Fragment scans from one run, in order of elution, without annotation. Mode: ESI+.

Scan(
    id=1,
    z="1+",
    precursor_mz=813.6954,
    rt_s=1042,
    ms2={796.6724: 1000}
)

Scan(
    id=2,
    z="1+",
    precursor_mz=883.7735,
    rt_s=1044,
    ms2={796.6680: 1000, 798.4658: 254, 740.5079: 238, 825.5018: 97, 795.7192: 84, 824.4242: 65, 741.4943: 41}
)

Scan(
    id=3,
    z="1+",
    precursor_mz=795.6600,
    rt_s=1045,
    ms2={669.6567: 1000, 496.1966: 560, 440.1341: 483, 481.4998: 199, 314.1260: 136, 370.1887: 127, 369.1823: 87, 182.0322: 60}
)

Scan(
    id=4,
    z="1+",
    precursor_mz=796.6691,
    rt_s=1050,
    ms2={671.6650: 1000, 497.1996: 345, 440.1336: 288, 496.1962: 265, 441.1372: 230, 483.5098: 115, 370.1875: 107, 314.1255: 99, 482.5054: 80, 670.6596: 65, 371.1920: 64, 315.1288: 62, 182.0319: 55, 369.1817: 40}
)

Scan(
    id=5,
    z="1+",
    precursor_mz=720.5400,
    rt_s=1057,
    ms2={184.0732: 1000, 185.0767: 245, 186.0774: 98}
)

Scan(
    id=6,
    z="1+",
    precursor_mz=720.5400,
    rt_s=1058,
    ms2={184.0287: 1000, 185.0284: 273, 186.0601: 105}
)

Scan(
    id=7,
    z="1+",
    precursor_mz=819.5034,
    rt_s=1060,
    ms2={635.4428: 1000, 495.1907: 792, 439.1280: 498, 636.4476: 327, 369.1829: 123, 447.2878: 103, 496.1937: 101, 313.1202: 87, 761.4514: 65, 184.0730: 57, 440.1304: 54}
)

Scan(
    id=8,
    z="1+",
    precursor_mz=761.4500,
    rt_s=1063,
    ms2={635.4431: 1000, 495.1907: 638, 439.1281: 635, 369.1823: 245, 313.1197: 236, 447.2866: 229, 181.0260: 121, 579.3807: 41}
)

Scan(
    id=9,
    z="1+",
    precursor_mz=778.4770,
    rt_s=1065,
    ms2={719.5120: 1000, 761.5056: 190, 595.4713: 187, 743.7081: 58, 760.5168: 54, 720.4143: 51}
)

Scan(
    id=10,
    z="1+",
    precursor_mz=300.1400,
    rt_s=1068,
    ms2={283.2185: 1000, 282.1797: 831, 240.0588: 325, 242.0165: 318, 154.1264: 244, 240.8543: 227, 157.1967: 181, 201.0995: 127, 256.2646: 110, 107.0829: 103, 171.1794: 102, 198.1376: 95, 157.9553: 88, 230.2430: 76, 281.1114: 72, 268.1237: 68, 257.9906: 68, 212.2456: 61, 222.0756: 58, 129.1050: 52, 167.9146: 51}
)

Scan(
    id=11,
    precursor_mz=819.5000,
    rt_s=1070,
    ms2={635.4418: 1000, 495.1911: 685, 761.4539: 269, 439.1292: 207, 184.0746: 125, 567.6655: 55, 716.8256: 46, 656.2039: 46, 333.0574: 46, 361.9736: 45, 526.1136: 44, 646.2969: 43, 95.0716: 43, 171.9889: 43, 472.9068: 40}
)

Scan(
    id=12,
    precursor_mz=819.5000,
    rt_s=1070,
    ms2={761.3693: 1000}
)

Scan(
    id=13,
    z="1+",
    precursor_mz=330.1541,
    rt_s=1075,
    ms2={186.0697: 1000, 312.1495: 679, 268.2576: 591, 270.1008: 518, 313.1465: 411, 207.1191: 394, 271.9808: 388, 144.9920: 286, 258.0961: 228, 273.0898: 179, 256.2549: 173, 311.2615: 147, 255.1332: 142, 269.2467: 138, 295.1214: 121, 73.0769: 103, 238.1602: 83, 314.9298: 82, 130.0370: 80, 289.0123: 80, 285.2167: 62, 237.2076: 61, 170.9978: 59, 292.1180: 47, 182.1295: 47, 133.0378: 47, 296.2376: 46, 210.0860: 40}
)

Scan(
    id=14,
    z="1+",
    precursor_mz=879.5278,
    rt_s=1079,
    ms2={579.3812: 1000, 613.2689: 537, 669.3314: 300, 369.1826: 256, 557.2069: 247, 580.3847: 189, 391.2244: 185, 313.1199: 157, 614.2729: 95, 181.0261: 80, 670.3364: 60}
)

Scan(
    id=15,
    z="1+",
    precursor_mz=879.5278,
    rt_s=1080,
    ms2={579.4218: 1000, 823.4918: 272, 669.3564: 264, 613.2921: 91}
)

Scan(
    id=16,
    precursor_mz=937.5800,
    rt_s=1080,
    ms2={879.6414: 1000, 878.8138: 261, 676.5804: 119, 880.3948: 113, 919.8745: 96, 901.4059: 93, 877.4672: 55, 893.6077: 45, 677.5998: 42, 823.5189: 42, 821.3926: 40}
)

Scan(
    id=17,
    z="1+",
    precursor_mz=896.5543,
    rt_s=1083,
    ms2={838.4858: 1000, 840.5404: 646, 879.6528: 538, 839.6221: 512, 878.6436: 172, 860.5464: 151, 778.6993: 105, 846.5175: 104, 837.5214: 87, 836.6360: 78, 728.5913: 74, 784.4744: 74, 596.4712: 71, 811.5103: 66, 877.5568: 62, 671.4599: 62, 669.5217: 49, 859.4122: 46, 780.5340: 44, 528.2731: 40}
)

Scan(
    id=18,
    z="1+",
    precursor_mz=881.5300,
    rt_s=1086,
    ms2={581.3875: 1000, 580.3836: 877, 615.2750: 499, 614.2722: 478, 671.3384: 309, 579.3804: 277, 558.2094: 234, 370.1855: 231, 670.3338: 223, 559.2109: 199, 313.1200: 187, 369.1827: 184, 392.2277: 178, 613.2686: 166, 391.2243: 143, 181.0259: 130, 314.1240: 126, 371.1882: 99, 557.2032: 86, 393.2315: 62, 669.3336: 52}
)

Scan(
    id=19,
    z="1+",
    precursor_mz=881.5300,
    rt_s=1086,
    ms2={580.4000: 1000, 581.3337: 661, 579.4310: 390, 825.4599: 307, 670.3337: 245, 671.3334: 205, 824.4785: 187, 614.2579: 83, 669.3524: 77, 615.2667: 50}
)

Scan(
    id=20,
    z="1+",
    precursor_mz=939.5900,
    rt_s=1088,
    ms2={880.5604: 1000, 889.4410: 621, 881.5932: 493, 888.4666: 473, 879.5197: 447, 903.4486: 240, 682.1830: 165, 478.2713: 164, 781.3358: 138, 890.3683: 130, 683.3595: 116, 921.5613: 109, 838.5230: 100, 725.6240: 99, 854.3837: 93, 782.4545: 88, 878.6681: 86, 902.5265: 86, 843.4844: 82, 829.6359: 77, 728.4971: 70, 844.6281: 69, 901.5263: 66, 882.5582: 57, 610.2549: 55, 885.8284: 55, 550.2512: 54, 818.3126: 54, 828.4120: 53, 726.6962: 51, 920.9284: 50, 632.3526: 48, 639.5068: 48, 900.7684: 48, 684.2986: 47, 669.3704: 46}
)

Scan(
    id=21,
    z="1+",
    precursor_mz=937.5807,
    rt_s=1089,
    ms2={879.6091: 1000, 880.6240: 285, 877.4652: 203, 669.5750: 200, 725.5894: 182, 888.5574: 140, 676.5507: 138, 806.7180: 135, 901.5447: 127, 726.6558: 92, 920.6043: 83, 905.5210: 83, 740.4753: 80, 624.4059: 76, 909.8734: 74, 918.7367: 73, 839.4436: 73, 899.6339: 73, 656.5416: 72, 845.5028: 69, 861.7930: 68, 708.1915: 66, 855.8056: 65, 771.7206: 62, 841.4666: 60, 878.8458: 58, 623.4760: 57, 821.4424: 57, 828.8138: 57, 907.1295: 52, 774.1410: 44, 682.3978: 43, 835.4645: 41}
)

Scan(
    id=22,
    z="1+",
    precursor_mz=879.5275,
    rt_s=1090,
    ms2={579.3806: 1000, 613.2681: 504, 669.3308: 292, 557.2061: 236, 369.1822: 226, 391.2240: 160, 313.1195: 137, 181.0259: 74}
)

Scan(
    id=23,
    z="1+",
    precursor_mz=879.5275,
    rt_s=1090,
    ms2={579.3734: 1000, 823.4263: 275, 669.3217: 257, 613.2385: 85}
)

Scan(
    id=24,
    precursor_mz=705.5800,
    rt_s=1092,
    ms2={184.0732: 1000, 185.0768: 261, 186.0775: 111}
)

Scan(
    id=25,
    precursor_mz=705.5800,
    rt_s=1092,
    ms2={184.0698: 1000, 185.0637: 258, 687.6105: 118, 186.0297: 104, 686.6439: 43}
)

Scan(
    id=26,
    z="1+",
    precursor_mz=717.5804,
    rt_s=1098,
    ms2={221.1221: 1000, 239.1328: 993, 184.0731: 774, 161.1010: 540, 449.3319: 392, 179.1114: 198, 167.0856: 160, 431.3206: 140, 216.8718: 133, 417.3037: 122, 377.8618: 64, 344.8416: 55, 235.1438: 55, 133.0851: 51, 324.3749: 51, 111.9975: 47, 380.0547: 47, 526.4813: 47, 331.7054: 46}
)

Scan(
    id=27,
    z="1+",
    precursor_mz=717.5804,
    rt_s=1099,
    ms2={449.2761: 1000, 699.6200: 41}
)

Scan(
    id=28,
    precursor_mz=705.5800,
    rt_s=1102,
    ms2={184.0732: 1000, 185.0768: 265, 186.0774: 122}
)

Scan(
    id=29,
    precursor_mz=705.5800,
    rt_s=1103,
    ms2={184.0462: 1000, 185.0082: 308, 687.4794: 219, 186.0083: 128}
)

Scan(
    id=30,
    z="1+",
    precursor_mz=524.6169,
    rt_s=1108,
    ms2={192.1179: 1000, 166.1023: 726, 223.1321: 637, 222.1286: 624, 224.1454: 580, 191.1122: 442, 164.1230: 333, 150.1074: 308, 524.6163: 213, 165.1069: 212, 492.5919: 146, 163.1168: 129, 190.1023: 81, 224.1258: 75}
)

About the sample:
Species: Homo sapiens
MS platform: LTQ Velos ETD
Sample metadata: clinical group: reference population (no known metabolic disease); method: lipidomics LC-MS/MS positive mode; material: cerebrospinal fluid
Study: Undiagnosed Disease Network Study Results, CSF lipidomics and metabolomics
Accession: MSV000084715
